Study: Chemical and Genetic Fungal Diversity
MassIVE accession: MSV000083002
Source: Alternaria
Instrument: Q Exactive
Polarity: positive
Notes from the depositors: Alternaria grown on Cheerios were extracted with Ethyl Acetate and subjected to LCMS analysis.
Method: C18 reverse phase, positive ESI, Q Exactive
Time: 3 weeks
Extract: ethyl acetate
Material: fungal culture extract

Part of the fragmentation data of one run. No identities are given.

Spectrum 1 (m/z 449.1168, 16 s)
Peak m/z:
404.1182,403.1114,351.1242,303.0320,285.0484,281.0540,268.0410,267.0384,262.0593,257.0538,240.0467,239.0434,221.0328,197.0331,179.0225,177.0067,161.0117,158.9962,116.9858,98.9750
abundance:
8,100,5,5,4,3,5,79,3,6,4,68,24,4,11,3,6,7,3,5

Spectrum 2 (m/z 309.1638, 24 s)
Peak m/z:
277.1373,268.1036,183.0987,171.0986,151.0725,139.0725,136.0617,127.0725
abundance:
3,16,28,22,68,100,69,25

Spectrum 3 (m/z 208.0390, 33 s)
Peak m/z:
190.0035,185.9874,167.9768,167.0895,167.0532,167.0122,166.9883,166.0860,166.0496,162.0073,157.9926,149.0595,148.0754,143.9966,131.0493,125.9860,121.0840,120.9806,120.0806,102.9701,84.9596
abundance:
4,11,7,6,15,3,6,36,94,5,5,4,3,32,3,10,14,6,100,12,49

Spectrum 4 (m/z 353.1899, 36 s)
Peak m/z:
289.1367,195.0988,183.0987,171.0987,151.0725,139.0725
abundance:
4,5,36,22,71,100

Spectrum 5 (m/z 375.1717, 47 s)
Peak m/z:
375.1736,249.1068,237.1065,206.0844,205.0806,193.0809,161.0544
abundance:
10,25,7,4,100,6,14

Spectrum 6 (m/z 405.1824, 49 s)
Peak m/z:
375.1674,344.1472,343.1452,205.0805,193.0802,173.0544,161.0544,97.0281
abundance:
8,8,100,60,10,65,26,11

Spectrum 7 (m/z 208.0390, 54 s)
Peak m/z:
190.0502,190.0037,185.9874,184.9911,167.9768,167.0126,166.9870,162.0547,162.0072,157.9924,156.9967,148.9771,148.0753,144.9609,143.9966,139.9822,125.9860,120.9806,120.0807,106.0651,102.9701,84.9596
abundance:
4,5,49,9,32,6,5,23,9,21,4,4,6,6,69,5,21,11,7,3,25,100

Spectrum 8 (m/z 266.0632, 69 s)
Peak m/z:
266.0631,237.1066,231.1128,226.0008,221.0324,216.0173,205.0805,203.0224,198.0076,189.1020,175.0704,147.0052,139.0385,134.9965
abundance:
100,11,7,4,4,6,64,12,6,6,4,8,4,2

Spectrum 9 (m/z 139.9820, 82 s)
Peak m/z:
139.9819,117.9656,116.9659,115.9697,98.9554,97.0647,95.0854,95.0489,93.0697,83.0491,80.9449,74.0963,56.9649
abundance:
81,6,100,5,4,5,4,3,4,3,10,3,3

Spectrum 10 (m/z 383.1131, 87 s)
Peak m/z:
337.0497,321.0398,320.0442,319.0413,303.0283,302.0343,301.0313,291.0274,290.0352,289.0314,259.0210,247.0211,190.0863,151.0722,139.0727,130.0649,74.0965
abundance:
12,6,10,34,17,24,100,10,22,76,13,5,8,9,6,5,4

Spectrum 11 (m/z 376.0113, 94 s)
Peak m/z:
376.0109,335.0548,317.0237,299.0356,287.0337,271.0166,257.0233,190.0850,130.1588,130.0659,118.1605,90.9765,55.0000
abundance:
65,48,18,100,85,12,15,13,13,11,10,9,9

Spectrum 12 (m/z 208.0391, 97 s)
Peak m/z:
190.0493,185.9873,184.9914,184.9686,172.0389,167.9765,167.0122,162.0541,162.0070,157.9924,149.0230,144.9608,143.9965,139.9818,125.9860,120.9806,120.0805,102.9700,84.9595
abundance:
6,38,7,4,10,26,5,4,11,14,14,5,63,4,20,14,5,25,100
